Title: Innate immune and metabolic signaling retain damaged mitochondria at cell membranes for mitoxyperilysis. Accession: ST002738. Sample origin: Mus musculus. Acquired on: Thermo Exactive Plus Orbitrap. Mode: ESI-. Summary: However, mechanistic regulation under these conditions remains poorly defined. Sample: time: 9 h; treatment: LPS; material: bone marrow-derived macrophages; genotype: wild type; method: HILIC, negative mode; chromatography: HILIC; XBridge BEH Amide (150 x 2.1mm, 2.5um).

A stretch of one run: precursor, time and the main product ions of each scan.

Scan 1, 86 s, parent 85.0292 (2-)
# | Ion m/z | RelativeIntensity
1 | 53.2032 | 322
2 | 64.4554 | 392
3 | 68.6952 | 332
4 | 69.3715 | 347
5 | 69.7623 | 326
6 | 70.4369 | 343
7 | 71.8350 | 353
8 | 72.8615 | 317
9 | 74.9676 | 318
10 | 85.0294 | 1000
11 | 96.3590 | 390
12 | 96.9978 | 403

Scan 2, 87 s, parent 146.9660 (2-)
# | Ion m/z | RelativeIntensity
1 | 61.9878 | 1000
2 | 146.9660 | 28

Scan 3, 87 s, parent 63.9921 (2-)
# | Ion m/z | RelativeIntensity
1 | 54.3331 | 6
2 | 63.9921 | 1000

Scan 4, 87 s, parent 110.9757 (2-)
# | Ion m/z | RelativeIntensity
1 | 51.5804 | 6
2 | 56.9731 | 6
3 | 57.6347 | 7
4 | 59.0891 | 6
5 | 65.2591 | 7
6 | 79.9571 | 92
7 | 80.6262 | 7
8 | 94.9547 | 7
9 | 95.9345 | 8
10 | 95.9523 | 20
11 | 103.2600 | 7
12 | 105.4983 | 7
13 | 110.9758 | 1000

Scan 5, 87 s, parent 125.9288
# | Ion m/z | RelativeIntensity
1 | 78.0500 | 22
2 | 91.9365 | 23
3 | 114.1028 | 29
4 | 125.9290 | 1000

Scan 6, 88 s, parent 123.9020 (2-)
# | Ion m/z | RelativeIntensity
1 | 54.2237 | 8
2 | 54.2792 | 8
3 | 55.2059 | 8
4 | 60.6825 | 9
5 | 61.1560 | 8
6 | 63.7608 | 10
7 | 68.1412 | 9
8 | 71.4454 | 9
9 | 75.2668 | 9
10 | 82.3214 | 10
11 | 90.1452 | 9
12 | 94.4181 | 10
13 | 103.0377 | 10
14 | 123.9021 | 1000

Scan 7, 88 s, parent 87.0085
# | Ion m/z | RelativeIntensity
1 | 51.9968 | 432
2 | 69.2432 | 482
3 | 69.3902 | 480
4 | 70.3014 | 476
5 | 72.6088 | 594
6 | 72.8671 | 487
7 | 87.0086 | 1000

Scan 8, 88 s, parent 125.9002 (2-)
# | Ion m/z | RelativeIntensity
1 | 52.2199 | 11
2 | 55.3731 | 13
3 | 58.1862 | 10
4 | 58.6147 | 12
5 | 58.8993 | 11
6 | 61.0165 | 12
7 | 65.0893 | 12
8 | 70.3092 | 13
9 | 73.1701 | 13
10 | 75.7328 | 13
11 | 76.1821 | 12
12 | 77.5662 | 13
13 | 85.5286 | 12
14 | 86.6081 | 14
15 | 90.7202 | 13
16 | 91.6743 | 15
17 | 96.8795 | 12
18 | 125.8999 | 1000

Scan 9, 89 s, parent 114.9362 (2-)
# | Ion m/z | RelativeIntensity
1 | 55.2889 | 5
2 | 57.3249 | 6
3 | 58.2285 | 6
4 | 64.8605 | 5
5 | 67.1163 | 7
6 | 68.9613 | 5
7 | 69.7944 | 6
8 | 70.2902 | 7
9 | 71.0134 | 12
10 | 71.0499 | 7
11 | 81.9317 | 6
12 | 97.9314 | 29
13 | 102.9450 | 6
14 | 106.9649 | 7
15 | 109.5940 | 6
16 | 114.9366 | 1000
17 | 133.1074 | 8

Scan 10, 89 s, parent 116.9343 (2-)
# | Ion m/z | RelativeIntensity
1 | 73.0292 | 54
2 | 99.9258 | 1000

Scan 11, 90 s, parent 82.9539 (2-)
# | Ion m/z | RelativeIntensity
1 | 53.5580 | 7
2 | 60.5500 | 7
3 | 65.1873 | 8
4 | 66.9587 | 36
5 | 72.4766 | 8
6 | 72.5844 | 7
7 | 74.4904 | 8
8 | 79.7473 | 8
9 | 80.1670 | 8
10 | 82.9539 | 1000
11 | 91.6342 | 9

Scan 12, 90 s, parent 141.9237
# | Ion m/z | RelativeIntensity
1 | 54.9676 | 22
2 | 62.9921 | 22
3 | 75.9824 | 25
4 | 99.9258 | 1000
5 | 109.9340 | 716
6 | 121.9750 | 27
7 | 141.9237 | 336

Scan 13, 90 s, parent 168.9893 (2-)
# | Ion m/z | RelativeIntensity
1 | 52.3519 | 97
2 | 57.5756 | 99
3 | 62.7366 | 101
4 | 62.8917 | 100
5 | 70.0675 | 110
6 | 71.4815 | 111
7 | 79.3054 | 106
8 | 82.5014 | 117
9 | 93.2924 | 121
10 | 98.0673 | 114
11 | 113.0015 | 124
12 | 142.1306 | 124
13 | 154.7400 | 127
14 | 158.5823 | 143
15 | 158.8728 | 136
16 | 164.8607 | 122
17 | 168.9894 | 1000

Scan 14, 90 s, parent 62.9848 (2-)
# | Ion m/z | RelativeIntensity
1 | 62.9849 | 1000
2 | 62.9921 | 328

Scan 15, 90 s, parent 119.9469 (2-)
# | Ion m/z | RelativeIntensity
1 | 53.8775 | 40
2 | 55.5707 | 43
3 | 57.3220 | 39
4 | 61.9879 | 1000
5 | 65.6904 | 43
6 | 71.5886 | 38
7 | 73.9536 | 40
8 | 79.9571 | 193
9 | 82.2623 | 40
10 | 82.2836 | 43
11 | 89.5951 | 48
12 | 91.6331 | 66
13 | 116.3092 | 43
14 | 124.8405 | 40
15 | 131.5521 | 37

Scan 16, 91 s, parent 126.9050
# | Ion m/z | RelativeIntensity
1 | 57.8931 | 20
2 | 81.0058 | 23
3 | 126.9051 | 1000

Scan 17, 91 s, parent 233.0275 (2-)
# | Ion m/z | RelativeIntensity
1 | 50.9695 | 29
2 | 61.1461 | 34
3 | 63.0437 | 29
4 | 63.1550 | 29
5 | 68.0020 | 35
6 | 76.7149 | 34
7 | 91.5686 | 31
8 | 91.6328 | 37
9 | 102.8698 | 42
10 | 104.2449 | 32
11 | 108.0217 | 63
12 | 122.0853 | 46
13 | 141.0018 | 53
14 | 194.5318 | 38
15 | 196.0336 | 37
16 | 233.0278 | 1000
17 | 252.7687 | 44

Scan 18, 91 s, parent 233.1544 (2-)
# | Ion m/z | RelativeIntensity
1 | 60.4518 | 40
2 | 63.3067 | 41
3 | 65.1822 | 37
4 | 76.2979 | 40
5 | 78.7875 | 42
6 | 85.2060 | 49
7 | 91.6333 | 47
8 | 109.9186 | 44
9 | 112.3668 | 45
10 | 124.0438 | 46
11 | 135.6171 | 40
12 | 136.2560 | 43
13 | 141.0019 | 55
14 | 150.0760 | 48
15 | 177.4072 | 41
16 | 191.5320 | 55
17 | 205.2618 | 56
18 | 206.5760 | 48
19 | 233.1548 | 1000

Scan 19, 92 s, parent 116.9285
# | Ion m/z | RelativeIntensity
1 | 73.0291 | 6
2 | 99.9258 | 112
3 | 116.9286 | 1000

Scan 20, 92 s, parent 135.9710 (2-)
# | Ion m/z | RelativeIntensity
1 | 50.1488 | 5
2 | 80.9649 | 62
3 | 105.9604 | 26
4 | 109.9421 | 65
5 | 135.9711 | 1000

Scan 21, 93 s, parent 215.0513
# | Ion m/z | RelativeIntensity
1 | 58.9945 | 17
2 | 86.9969 | 21
3 | 96.8875 | 20
4 | 145.0019 | 27
5 | 215.0515 | 1000

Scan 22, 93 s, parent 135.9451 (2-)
# | Ion m/z | RelativeIntensity
1 | 80.9649 | 777
2 | 105.9604 | 313
3 | 109.9420 | 644
4 | 135.9452 | 1000

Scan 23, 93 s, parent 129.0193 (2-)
# | Ion m/z | RelativeIntensity
1 | 51.5064 | 113
2 | 70.8185 | 127
3 | 75.9534 | 119
4 | 76.9474 | 125
5 | 77.0415 | 120
6 | 79.8966 | 147
7 | 80.2324 | 137
8 | 80.5956 | 127
9 | 85.0293 | 1000
10 | 89.4531 | 127
11 | 94.2744 | 126
12 | 110.7677 | 123
13 | 118.5104 | 146
14 | 135.4900 | 140
15 | 143.4195 | 140

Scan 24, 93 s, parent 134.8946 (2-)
# | Ion m/z | RelativeIntensity
1 | 52.2734 | 38
2 | 54.5044 | 35
3 | 55.0239 | 38
4 | 62.5108 | 42
5 | 74.7855 | 43
6 | 74.8493 | 40
7 | 76.1679 | 43
8 | 79.7224 | 41
9 | 83.7068 | 40
10 | 84.3901 | 39
11 | 91.6337 | 63
12 | 99.8914 | 53
13 | 120.8339 | 41
14 | 134.8947 | 1000
15 | 138.0752 | 52

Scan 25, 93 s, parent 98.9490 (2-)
# | Ion m/z | RelativeIntensity
1 | 55.4603 | 28
2 | 55.6122 | 26
3 | 62.6765 | 28
4 | 66.9879 | 28
5 | 72.0597 | 29
6 | 74.3895 | 26
7 | 74.8131 | 25
8 | 74.8376 | 24
9 | 83.1877 | 28
10 | 87.0240 | 29
11 | 90.2473 | 30
12 | 98.9491 | 1000

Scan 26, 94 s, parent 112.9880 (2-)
# | Ion m/z | RelativeIntensity
1 | 50.8142 | 106
2 | 55.2196 | 104
3 | 68.9954 | 1000
4 | 90.0738 | 107
5 | 91.3813 | 123
6 | 97.3770 | 108

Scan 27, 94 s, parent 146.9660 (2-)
# | Ion m/z | RelativeIntensity
1 | 61.9878 | 1000
2 | 146.9661 | 15

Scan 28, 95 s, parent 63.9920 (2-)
# | Ion m/z | RelativeIntensity
1 | 63.9620 | 30
2 | 63.9921 | 1000

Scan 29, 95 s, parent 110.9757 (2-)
# | Ion m/z | RelativeIntensity
1 | 60.0987 | 6
2 | 61.2008 | 7
3 | 69.5214 | 6
4 | 74.2175 | 8
5 | 79.9571 | 80
6 | 80.9649 | 9
7 | 88.2148 | 8
8 | 91.6320 | 9
9 | 95.9344 | 12
10 | 95.9523 | 33
11 | 109.0985 | 8
12 | 110.9758 | 1000
13 | 118.5006 | 7

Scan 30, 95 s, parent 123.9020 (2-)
# | Ion m/z | RelativeIntensity
1 | 50.0535 | 11
2 | 55.4632 | 13
3 | 64.6273 | 11
4 | 72.1970 | 11
5 | 75.8559 | 12
6 | 79.5826 | 12
7 | 88.0441 | 11
8 | 89.9364 | 14
9 | 91.0243 | 12
10 | 91.7237 | 11
11 | 93.1101 | 15
12 | 103.3034 | 12
13 | 109.8841 | 14
14 | 120.7514 | 12
15 | 123.9021 | 1000
16 | 127.2291 | 13
17 | 140.2579 | 13
